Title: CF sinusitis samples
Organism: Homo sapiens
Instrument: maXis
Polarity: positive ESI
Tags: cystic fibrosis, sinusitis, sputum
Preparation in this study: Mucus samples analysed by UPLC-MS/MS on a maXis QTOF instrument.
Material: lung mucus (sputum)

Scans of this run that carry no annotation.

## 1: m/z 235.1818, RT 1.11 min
ProductMz, RA
198.9186, 100
210.9248, 48
218.9327, 46
216.9438, 45
133.9824, 39
200.9285, 39
185.9330, 37
178.9239, 37
173.9425, 36
180.9235, 35
170.9657, 33
134.9505, 30
216.9225, 30
150.9403, 29
219.9398, 29
133.9110, 27
164.9664, 27
133.9501, 26

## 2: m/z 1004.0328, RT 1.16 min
ProductMz, RA
944.0037, 100
813.4886, 19
945.0215, 19
875.3651, 14
944.9816, 14
135.0049, 13
944.0933, 13
854.9531, 12
949.2458, 11
863.0726, 9
945.9927, 9
946.0416, 8
946.9233, 6
948.0566, 5
949.0496, 5
523.1962, 4

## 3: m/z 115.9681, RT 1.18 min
ProductMz, RA
97.9868, 100

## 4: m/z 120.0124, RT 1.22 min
ProductMz, RA
116.9340, 100

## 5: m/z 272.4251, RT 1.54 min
ProductMz, RA
270.9219, 100
249.9312, 50
230.9225, 49
252.9068, 49
192.9562, 48
223.9443, 48
255.9386, 48
128.9871, 46
198.9428, 46
159.9717, 45
174.9914, 45
259.9019, 45
225.9234, 44
97.9908, 43
239.9397, 43
210.9161, 42
213.9350, 42
214.9162, 42

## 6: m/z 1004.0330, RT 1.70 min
ProductMz, RA
943.9990, 100
944.9966, 47
757.6716, 34
944.8055, 23
804.1439, 22
946.0539, 21
943.4174, 16
944.7566, 16
888.6222, 14
759.7547, 14
851.6161, 14
944.2734, 14
770.7048, 13
877.7042, 13
809.7125, 12
950.8101, 11
946.9907, 11
952.7195, 9

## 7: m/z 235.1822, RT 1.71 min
ProductMz, RA
216.9309, 100
147.9308, 54
200.9276, 54
198.9272, 51
201.9260, 47
191.9760, 44
183.9221, 42
188.9438, 42
209.9605, 42
183.9896, 42
185.9086, 41
230.9316, 40
179.0906, 40
199.9520, 39
162.9050, 38
176.0751, 38
150.9672, 37
168.9290, 37

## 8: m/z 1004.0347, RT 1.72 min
ProductMz, RA
944.0067, 100
945.0054, 29
895.1661, 28
946.0132, 21
951.3686, 20
713.1721, 18
826.8998, 18
843.5681, 17
135.0072, 17
945.8763, 17
51.9720, 15
945.1053, 15
766.3463, 14
822.3164, 13
80.9920, 10
931.0734, 10
928.5852, 9
948.4366, 9

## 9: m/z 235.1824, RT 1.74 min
ProductMz, RA
218.9371, 100
188.9411, 66
200.9441, 50
216.9562, 48
194.9101, 46
198.9241, 46
219.9153, 46
142.9888, 45
180.9261, 45
185.9322, 45
164.9690, 42
191.9181, 42
183.9089, 41
117.9287, 40
160.9096, 40
214.9441, 40
146.9087, 39
200.9099, 39

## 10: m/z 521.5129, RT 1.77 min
ProductMz, RA
499.0042, 100
498.5055, 91
438.8553, 70
425.2991, 66
507.4945, 63
356.8669, 61
428.3367, 59
468.3182, 58
425.8337, 54
429.3020, 54
396.8439, 53
480.4901, 53
440.3742, 50
414.3504, 49
418.3545, 49
449.8434, 49
406.4923, 48
423.3477, 48

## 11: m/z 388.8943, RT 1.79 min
ProductMz, RA
352.8728, 100
312.9104, 65
274.8969, 64
342.8559, 58
242.9114, 58
321.8775, 58
295.8625, 55
293.9042, 53
270.8826, 52
334.8562, 50
347.3479, 50
255.8845, 50
290.8415, 50
224.8985, 49
243.9174, 48
307.3333, 48
310.9359, 48
331.2175, 48

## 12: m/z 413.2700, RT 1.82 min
ProductMz, RA
370.8805, 100
316.8565, 91
352.8727, 77
337.3980, 72
274.8921, 71
292.9153, 71
388.9072, 71
332.8657, 70
298.9652, 67
395.3546, 65
338.8765, 64
321.9189, 59
231.9307, 56
282.8431, 55
367.3495, 51
328.9359, 50
343.8754, 50
290.8958, 49

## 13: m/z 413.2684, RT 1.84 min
ProductMz, RA
370.8918, 100
310.9195, 71
316.8540, 68
350.8737, 53
292.9236, 52
329.3890, 49
404.7688, 45
292.9012, 43
330.9006, 41
346.8214, 41
355.8638, 41
352.8754, 39
355.8900, 39
371.8839, 39
282.9101, 38
302.8906, 38
336.8905, 38
224.8866, 37

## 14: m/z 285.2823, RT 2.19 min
ProductMz, RA
269.9229, 100
263.9053, 50
255.9323, 39
105.9395, 36
206.8798, 35
270.9285, 34
252.9513, 34
155.9198, 33
252.9197, 30
245.8952, 29
282.9101, 28
233.8928, 28
158.9212, 27
245.9155, 27
215.8876, 26
278.9073, 26
232.9350, 26
236.9593, 26

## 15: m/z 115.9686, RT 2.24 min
ProductMz, RA
97.9888, 100
97.9632, 96
110.9764, 84

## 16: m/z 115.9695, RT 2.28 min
ProductMz, RA
110.9757, 100

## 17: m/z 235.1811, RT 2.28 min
ProductMz, RA
218.9389, 100
158.9363, 98
198.9205, 96
173.9241, 84
200.9427, 80
183.9145, 76
132.9021, 73
193.9583, 72
170.9579, 71
184.9654, 69
194.9086, 68
214.9513, 67
213.9357, 66
146.9569, 63
216.9338, 63
219.9359, 63
133.9778, 62
212.9413, 62

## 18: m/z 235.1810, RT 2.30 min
ProductMz, RA
218.9373, 100
216.9363, 84
198.9228, 81
201.9234, 81
203.9415, 69
200.9267, 67
183.9156, 57
168.9734, 54
149.9516, 53
138.9599, 51
163.9048, 51
193.9610, 50
152.9519, 49
189.8943, 48
141.0321, 47
101.0002, 46
172.9282, 46
158.9293, 45

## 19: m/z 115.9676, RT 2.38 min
ProductMz, RA
97.9908, 100
110.9778, 74
106.9621, 66

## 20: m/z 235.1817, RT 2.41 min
ProductMz, RA
198.9214, 100
200.9281, 97
216.9268, 70
214.9511, 67
168.9213, 62
199.9136, 57
218.9333, 55
183.9113, 48
97.9947, 42
196.9453, 36
134.9424, 35
154.9521, 35
160.9107, 34
107.0465, 34
170.9591, 33
196.9242, 33
158.9338, 32
200.8902, 32

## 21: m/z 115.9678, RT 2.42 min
ProductMz, RA
115.9466, 100

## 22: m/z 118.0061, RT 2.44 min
ProductMz, RA
110.9778, 100
115.9445, 92

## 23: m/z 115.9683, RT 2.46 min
ProductMz, RA
97.9928, 100
110.9757, 64

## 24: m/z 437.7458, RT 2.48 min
ProductMz, RA
155.0821, 100
127.0864, 96
283.1782, 46
156.0863, 41
380.2320, 38
244.1296, 36
252.1338, 36
391.8642, 30
387.8599, 30
279.1367, 29
435.8586, 29
330.3919, 27
392.3410, 27
338.3711, 27
367.3685, 27
409.3503, 27
325.8803, 26
408.9034, 26

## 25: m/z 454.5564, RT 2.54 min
ProductMz, RA
354.8808, 100
317.2120, 95
215.0813, 91
358.3610, 91
301.1612, 89
375.8857, 87
319.3744, 86
388.4795, 82
366.9147, 81
410.8535, 81
282.8565, 78
427.6994, 77
389.8497, 76
361.9063, 75
303.9896, 73
397.8238, 73
420.3229, 73
446.8462, 73

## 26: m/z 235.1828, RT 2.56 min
ProductMz, RA
198.9171, 100
182.9250, 69
200.9291, 63
218.9367, 53
137.9342, 47
143.9829, 43
186.9248, 42
176.9847, 40
102.9537, 38
153.0208, 38
213.9415, 38
160.9347, 36
128.9848, 35
167.9204, 35
168.9575, 35
169.9030, 35
210.9219, 35
182.9082, 35

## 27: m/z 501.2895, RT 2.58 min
ProductMz, RA
501.2911, 100
342.1855, 17
438.8719, 16
421.8666, 16
479.1996, 15
341.1870, 15
369.8713, 14
439.8231, 13
463.5412, 13
272.9239, 13
493.2863, 13
431.9162, 12
425.7753, 12
365.8861, 12
431.0067, 12
492.7780, 12
498.8894, 11
430.8828, 11

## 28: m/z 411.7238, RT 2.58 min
ProductMz, RA
370.8837, 100
334.8596, 74
352.8731, 57
390.8956, 54
338.9021, 52
368.2044, 52
303.8504, 51
155.0834, 50
346.0102, 48
274.9298, 48
361.8166, 47
368.8894, 45
198.1241, 44
409.2778, 43
318.8969, 43
327.1930, 43
317.8717, 42
99.0892, 41

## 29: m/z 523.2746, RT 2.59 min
ProductMz, RA
523.2755, 100
498.4999, 62
442.4781, 61
432.8556, 57
428.3293, 56
464.8876, 50
435.2979, 48
159.0768, 46
399.8110, 46
404.9970, 44
437.0518, 44
405.8746, 43
310.1589, 42
465.3426, 42
395.4792, 41
508.0150, 41
366.8652, 41
405.8426, 38

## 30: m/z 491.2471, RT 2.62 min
ProductMz, RA
155.0810, 100
364.4030, 85
289.1605, 68
401.3167, 64
355.8976, 62
147.0800, 61
411.2086, 61
340.2077, 59
345.7043, 59
388.1422, 58
439.2526, 58
426.8437, 57
367.6852, 56
472.2068, 56
484.2798, 56
425.2318, 55
232.9502, 54
384.4028, 54

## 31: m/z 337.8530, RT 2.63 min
ProductMz, RA
127.0857, 100
244.1356, 95
110.0713, 75
129.1024, 72
276.9012, 65
166.0605, 57
296.9132, 56
294.9074, 55
174.1132, 54
315.0535, 51
200.1265, 46
233.0778, 46
314.9370, 45
284.1848, 45
130.1039, 43
147.0738, 43
278.9738, 42
290.9072, 42

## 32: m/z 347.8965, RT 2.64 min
ProductMz, RA
155.0833, 100
127.0872, 98
115.0941, 88
175.1276, 80
291.9082, 73
110.0712, 64
224.8926, 64
260.9204, 62
332.1435, 62
243.1503, 59
273.9309, 58
257.8749, 58
233.9080, 57
235.0325, 57
255.1459, 57
319.1717, 57
212.1408, 55
280.8818, 55

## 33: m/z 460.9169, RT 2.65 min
ProductMz, RA
127.0875, 100
155.0852, 70
129.1024, 52
426.2108, 45
337.6686, 44
361.3587, 43
451.7523, 40
371.8796, 39
365.8709, 37
348.8495, 36
431.3332, 36
167.1000, 35
324.8644, 35
398.8685, 35
344.3758, 35
354.1809, 35
397.8556, 34
143.1245, 34

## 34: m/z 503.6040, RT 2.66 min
ProductMz, RA
501.2904, 100
155.0824, 71
341.1896, 59
416.8171, 58
415.8669, 52
381.7035, 50
382.1975, 48
428.0699, 48
483.7806, 46
400.8304, 46
444.8543, 46
391.8445, 45
464.8791, 44
420.4127, 44
462.3465, 44
381.3381, 42
216.0952, 42
324.1617, 42

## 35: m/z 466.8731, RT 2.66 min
ProductMz, RA
370.8874, 100
127.0849, 50
274.8948, 45
379.8394, 40
155.0826, 39
292.9019, 37
210.1076, 36
330.3867, 34
332.8617, 32
343.1360, 32
314.8539, 32
227.0946, 29
378.7890, 29
372.8244, 28
383.0305, 28
407.8279, 28
327.8810, 27
339.8994, 27

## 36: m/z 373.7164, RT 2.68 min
ProductMz, RA
127.0874, 100
254.1618, 77
356.8860, 70
170.1444, 53
302.8941, 49
265.9039, 47
345.1444, 45
212.1405, 45
353.8903, 45
323.6710, 44
362.1573, 44
345.8769, 43
290.9026, 42
209.0934, 42
296.6750, 42
212.0710, 41
283.1880, 41
262.9363, 41

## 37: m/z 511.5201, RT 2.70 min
ProductMz, RA
244.1307, 100
127.0874, 93
155.0821, 67
380.2232, 35
477.3325, 30
455.9328, 27
464.4929, 27
313.1841, 26
375.3958, 25
246.1480, 24
252.1322, 24
370.8768, 23
419.3320, 23
455.8265, 23
498.8139, 23
385.1211, 22
268.1121, 22
381.1458, 22

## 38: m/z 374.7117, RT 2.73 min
ProductMz, RA
312.9132, 100
354.8893, 82
294.9048, 69
254.1637, 58
127.0871, 56
341.1849, 49
234.1790, 45
360.8065, 44
185.1062, 42
302.7832, 42
272.8864, 40
292.8986, 40
147.0848, 40
324.1617, 40
356.8908, 39
257.1723, 37
293.8701, 37
306.0542, 37

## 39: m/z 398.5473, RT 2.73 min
ProductMz, RA
98.0591, 100
359.8809, 86
127.0870, 73
366.6860, 65
307.8779, 61
310.3447, 61
283.1478, 60
161.0963, 59
330.8897, 59
345.8880, 58
252.1069, 57
307.9198, 57
340.8174, 57
350.8693, 57
173.1036, 55
299.8985, 55
353.8564, 54
177.1092, 54

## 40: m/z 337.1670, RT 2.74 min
ProductMz, RA
127.0865, 100
294.9030, 94
290.8992, 80
258.8788, 77
195.1150, 73
316.9037, 61
147.0800, 59
110.0705, 56
177.1065, 56
270.9170, 55
288.9034, 55
244.1300, 52
166.1213, 51
260.1490, 50
294.1677, 50
292.9094, 49
101.0702, 49
246.1543, 49

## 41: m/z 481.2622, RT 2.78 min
ProductMz, RA
155.0817, 100
312.1854, 60
127.0877, 57
229.1558, 45
291.1165, 44
384.1844, 40
368.8654, 39
333.8977, 35
469.0162, 35
260.1940, 34
363.3400, 34
424.8026, 34
465.7677, 34
373.8396, 33
417.2109, 33
252.1381, 32
339.1695, 32
355.6963, 32

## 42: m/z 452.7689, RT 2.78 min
ProductMz, RA
347.6978, 100
183.1495, 91
370.8760, 85
336.8864, 84
396.7397, 82
396.7137, 68
325.3416, 54
388.8950, 54
197.1029, 53
299.1717, 52
323.1448, 51
367.3723, 49
324.0829, 47
340.1490, 47
377.7864, 47
396.3881, 47
181.0428, 47
349.4021, 47

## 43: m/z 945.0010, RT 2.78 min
ProductMz, RA
945.0011, 100
882.7585, 66
292.1089, 54
608.1730, 52
274.0989, 50
367.1377, 48
627.7242, 46
855.9775, 46
314.1287, 36
643.9888, 36
762.6594, 34
409.2415, 33
725.2020, 33
512.1972, 31
942.4885, 28
813.6589, 26
928.0455, 26
922.0046, 22

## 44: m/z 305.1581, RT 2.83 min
ProductMz, RA
264.9053, 100
215.8817, 89
269.9237, 81
267.9166, 59
234.9380, 55
195.9089, 50
227.8793, 50
249.9123, 48
260.9208, 48
233.1568, 47
241.9229, 46
261.0550, 45
209.8769, 45
216.8830, 43
206.9664, 43
224.8985, 43
239.9427, 41
195.0518, 41

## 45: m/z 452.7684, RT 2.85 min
ProductMz, RA
348.2028, 100
347.7043, 96
183.1493, 79
285.0968, 71
211.1403, 70
359.2468, 66
370.8940, 64
436.2035, 63
398.8605, 62
373.8511, 60
127.0864, 59
367.8588, 59
148.0228, 58
381.8474, 58
199.1254, 58
388.8954, 58
299.1707, 56
357.8601, 56

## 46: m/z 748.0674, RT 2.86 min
ProductMz, RA
155.0833, 100
605.2856, 60
610.2509, 50
606.7162, 45
646.6227, 45
654.7505, 45
594.7849, 44
292.0953, 40
129.0527, 40
645.2267, 40
475.7944, 38
366.1451, 37
566.7580, 37
349.1863, 36
451.2322, 36
597.7493, 36
253.1444, 35
341.1885, 34

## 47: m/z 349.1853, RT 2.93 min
ProductMz, RA
349.1862, 100
284.8773, 22
221.9209, 19
242.9129, 18
259.8763, 18
247.8715, 18
219.2547, 17
245.9982, 17
329.8877, 17
230.9285, 16
229.9165, 16
243.9112, 16
268.8980, 15
307.8569, 15
171.0308, 15
225.0627, 15
272.9239, 15
316.0965, 14

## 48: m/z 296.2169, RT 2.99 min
ProductMz, RA
158.1183, 100
98.0967, 78
116.0701, 73
251.9079, 71
113.0620, 66
239.9335, 59
140.9171, 58
258.9082, 56
269.0808, 54
267.2101, 50
224.8896, 45
188.1513, 45
250.9441, 44
151.1090, 43
267.9133, 42
270.9318, 41
143.0030, 41
259.0043, 40

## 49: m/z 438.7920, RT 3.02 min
ProductMz, RA
181.0660, 100
396.8717, 81
306.0681, 79
378.7270, 74
394.4568, 74
380.1187, 70
149.0731, 67
432.1331, 67
113.1097, 65
262.9331, 65
406.4843, 65
357.4348, 61
432.7645, 61
435.0778, 60
337.2701, 59
331.0780, 59
332.1186, 59
332.1544, 59

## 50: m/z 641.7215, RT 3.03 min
ProductMz, RA
590.2153, 100
589.7239, 77
590.2540, 72
590.7226, 72
641.7237, 67
592.7363, 62
591.2188, 61
574.7075, 56
639.7054, 53
562.7945, 46
574.0302, 45
593.2328, 45
508.0707, 43
556.7767, 43
585.7382, 42
459.7270, 42
560.2950, 42
519.2795, 41

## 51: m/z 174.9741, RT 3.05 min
ProductMz, RA
138.9522, 100
156.9647, 78
133.9824, 65
140.9579, 56
174.9762, 56
158.9673, 52
137.9810, 50
120.9389, 47
97.9564, 39
116.9318, 39
115.9745, 37
146.9280, 36
106.9621, 33
168.9652, 32
157.9646, 31
142.9911, 29
170.9631, 28
122.9510, 27

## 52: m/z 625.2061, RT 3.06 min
ProductMz, RA
622.0275, 100
493.1229, 44
353.2181, 38
533.5440, 36
559.6168, 36
426.3792, 34
503.8180, 32
418.3789, 31
502.6974, 30
576.2305, 30
623.0327, 30
463.4555, 29
489.8491, 28
423.2249, 27
132.1000, 27
498.2673, 27
508.5912, 27
530.6564, 27

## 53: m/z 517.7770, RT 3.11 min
ProductMz, RA
201.0881, 100
173.0936, 95
480.4813, 39
457.8056, 33
102.0541, 32
498.4806, 26
416.3866, 24
394.3976, 23
204.1472, 23
288.1630, 22
322.1082, 22
402.3499, 22
476.9542, 22
155.0789, 22
473.2583, 22
406.2115, 21
442.2394, 21
508.7887, 21

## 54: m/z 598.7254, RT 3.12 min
ProductMz, RA
598.7310, 100
531.6884, 67
396.1979, 64
379.1764, 59
467.1088, 59
535.1956, 55
244.1319, 54
596.7036, 54
509.8038, 53
529.2452, 52
426.8306, 51
202.1333, 50
453.2044, 50
499.8145, 50
511.8144, 50
500.1571, 49
258.1179, 48
268.1153, 48

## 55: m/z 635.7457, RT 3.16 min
ProductMz, RA
294.1499, 100
587.2562, 85
586.7603, 63
635.7501, 63
581.1953, 60
498.1696, 59
634.1830, 59
186.0884, 54
506.7348, 53
541.7535, 53
587.7698, 51
101.0702, 50
614.7527, 50
561.3554, 48
416.2119, 47
569.7183, 46
525.8261, 45
596.4557, 45

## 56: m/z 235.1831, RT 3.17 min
ProductMz, RA
200.9293, 100
217.9306, 76
198.9269, 70
218.9406, 65
221.9298, 62
97.9908, 50
200.9559, 50
164.9204, 50
163.9863, 48
183.9518, 47
152.9544, 46
174.9493, 46
192.9866, 45
180.9143, 43
204.9157, 42
162.0754, 41
170.9215, 41
182.9221, 41

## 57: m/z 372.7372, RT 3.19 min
ProductMz, RA
129.1031, 100
285.1977, 58
336.8848, 48
308.0001, 47
219.1350, 44
180.9490, 44
299.2027, 43
186.1248, 38
197.1337, 35
259.9244, 34
355.4209, 34
299.9812, 33
354.8905, 33
290.8992, 30
131.1196, 30
271.2004, 30
288.8932, 30
293.9724, 29

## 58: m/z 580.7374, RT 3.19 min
ProductMz, RA
276.1257, 100
216.0974, 61
360.1008, 47
312.1637, 47
346.1201, 46
333.1926, 44
363.1586, 42
340.1585, 38
358.2329, 36
358.7217, 36
408.8833, 36
309.6848, 35
517.2180, 34
462.2224, 33
394.2553, 32
562.8276, 32
279.1340, 32
472.2457, 32

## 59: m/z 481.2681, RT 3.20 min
ProductMz, RA
481.2651, 100
328.3893, 43
330.9177, 38
410.9141, 37
379.3353, 36
254.8791, 35
354.1351, 34
379.8317, 34
327.7008, 32
336.8864, 32
347.0809, 32
281.1467, 31
318.6883, 31
267.1125, 31
394.1960, 31
364.9883, 30
119.0509, 30
433.1123, 30

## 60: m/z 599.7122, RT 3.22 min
ProductMz, RA
486.6740, 100
599.7101, 90
416.8171, 69
590.8647, 63
485.7262, 62
492.2747, 59
490.7481, 58
368.9456, 56
489.7787, 55
591.2227, 54
153.1317, 54
245.1374, 54
516.0781, 54
203.0709, 52
430.1418, 52
466.8249, 52
536.3427, 52
543.3157, 52

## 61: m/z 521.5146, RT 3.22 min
ProductMz, RA
451.4957, 100
430.1271, 52
229.1159, 48
452.8698, 46
503.0276, 46
504.4034, 39
500.2105, 38
120.0650, 35
383.9191, 35
428.9474, 35
448.7961, 35
275.1048, 34
464.8447, 34
442.4904, 33
216.1391, 32
370.8863, 32
471.5323, 32
481.6730, 32

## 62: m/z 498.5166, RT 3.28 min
ProductMz, RA
173.1275, 100
213.0895, 87
397.1810, 72
437.8552, 71
443.8181, 66
461.7690, 61
466.2431, 59
411.8667, 58
229.1163, 57
460.3331, 56
376.8239, 53
291.0554, 52
173.1533, 52
322.8873, 52
427.1892, 52
441.7953, 52
268.0925, 51
281.1554, 51

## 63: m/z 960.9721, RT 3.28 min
ProductMz, RA
271.1087, 100
169.1386, 94
337.2664, 94
666.3306, 91
366.1679, 68
465.1022, 67
573.3581, 65
216.1099, 64
715.0654, 64
801.7866, 64
806.1204, 62
508.2547, 61
360.1415, 52
256.0755, 49

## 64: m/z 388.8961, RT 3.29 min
ProductMz, RA
290.9023, 100
337.8917, 48
214.1395, 43
334.2069, 43
365.3648, 43
242.0498, 42
112.0855, 39
273.8880, 39
302.8802, 39
329.8915, 39
330.9657, 39
253.8764, 38
175.1178, 37
129.0617, 36
149.0227, 36
269.9139, 36
359.2582, 36
261.8821, 36

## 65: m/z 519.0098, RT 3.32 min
ProductMz, RA
498.4975, 100
430.8993, 59
388.8718, 55
438.8052, 43
508.0124, 43
430.2055, 42
519.0120, 42
157.1349, 41
338.3821, 41
402.7053, 40
437.1060, 40
431.8376, 38
143.1221, 38
218.1216, 38
403.8564, 37
312.1600, 36
412.2020, 36
117.0723, 35

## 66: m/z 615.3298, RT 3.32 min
ProductMz, RA
427.2944, 100
234.1105, 73
326.2405, 63
130.0512, 51
235.1115, 46
430.2398, 44
187.1125, 44
213.1603, 44
215.1484, 44
173.1334, 43
288.1550, 42
613.4070, 41
440.2364, 40
606.3486, 39
466.8980, 38
517.2723, 38
147.0718, 37
389.6893, 35

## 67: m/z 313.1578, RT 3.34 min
ProductMz, RA
120.0813, 100
170.9371, 47
294.9199, 39
216.9064, 38
233.8995, 37
252.9165, 37
250.9516, 37
291.8946, 36
200.9438, 35
206.8919, 34
181.9866, 33
296.9191, 33
213.9212, 33
278.9206, 31
146.0704, 31
262.9363, 30
286.9237, 30
101.9525, 29

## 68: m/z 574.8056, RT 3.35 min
ProductMz, RA
120.0835, 100
457.7960, 86
412.2061, 65
121.0856, 59
495.7782, 57
161.0003, 55
538.0032, 55
205.0981, 54
245.1872, 54
422.1937, 53
454.3321, 53
464.2399, 53
549.1671, 53
272.1714, 52
446.2364, 52
479.2040, 52
572.2911, 52
465.8708, 51

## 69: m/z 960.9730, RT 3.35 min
ProductMz, RA
480.0757, 100
919.3657, 60
757.1348, 57
814.6356, 54
160.9978, 52
725.1699, 49
772.8500, 48
679.5367, 47
683.3605, 47
892.8215, 46
954.7416, 45
891.7455, 39
768.7502, 38
859.6730, 38
813.6646, 37
688.3327, 34
957.9851, 34
904.6348, 32

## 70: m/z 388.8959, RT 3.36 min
ProductMz, RA
312.9103, 100
370.8796, 80
230.9285, 66
192.0836, 65
364.9122, 61
120.0825, 55
328.9052, 55
136.0794, 54
267.8594, 54
152.9888, 53
263.8956, 53
303.1331, 52
322.8873, 51
110.0697, 50
112.0855, 50
171.9612, 50
256.0500, 50
278.8848, 49

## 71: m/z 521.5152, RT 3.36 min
ProductMz, RA
507.4967, 100
378.1385, 84
498.5033, 79
397.3595, 67
418.4277, 62
479.8882, 60
414.8934, 59
268.1707, 58
480.4959, 58
456.7022, 53
376.0246, 52
442.2514, 52
120.0793, 51
442.4942, 51
452.9629, 50
277.1154, 50
349.7072, 50
461.1875, 50

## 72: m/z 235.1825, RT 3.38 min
ProductMz, RA
198.9211, 100
218.9368, 63
155.9232, 60
224.9344, 59
151.9592, 56
183.9161, 56
192.9617, 55
168.9233, 54
182.9312, 54
204.9442, 53
232.9502, 52
170.9553, 52
110.0259, 50
138.9365, 50
146.9142, 49
171.1088, 49
118.9359, 48
173.9331, 48

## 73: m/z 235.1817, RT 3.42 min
ProductMz, RA
200.9285, 100
183.9518, 49
158.9112, 49
170.9657, 47
161.9512, 46
146.9174, 45
212.9210, 44
99.9847, 42
125.0708, 42
166.9320, 42
148.9492, 40
221.9297, 40
165.8982, 40
182.9383, 40
109.9925, 38
160.9145, 38
198.9197, 36
216.9343, 36

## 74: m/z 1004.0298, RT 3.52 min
ProductMz, RA
944.0005, 100
204.0858, 51
366.1428, 43
833.7816, 39
867.4045, 39
1000.4560, 32
227.0766, 31
825.6584, 29
778.7092, 28
841.6732, 28
932.3734, 28
151.0405, 27
883.3440, 27
986.0363, 27
916.5920, 26
292.1021, 24
712.2582, 24
107.9668, 23
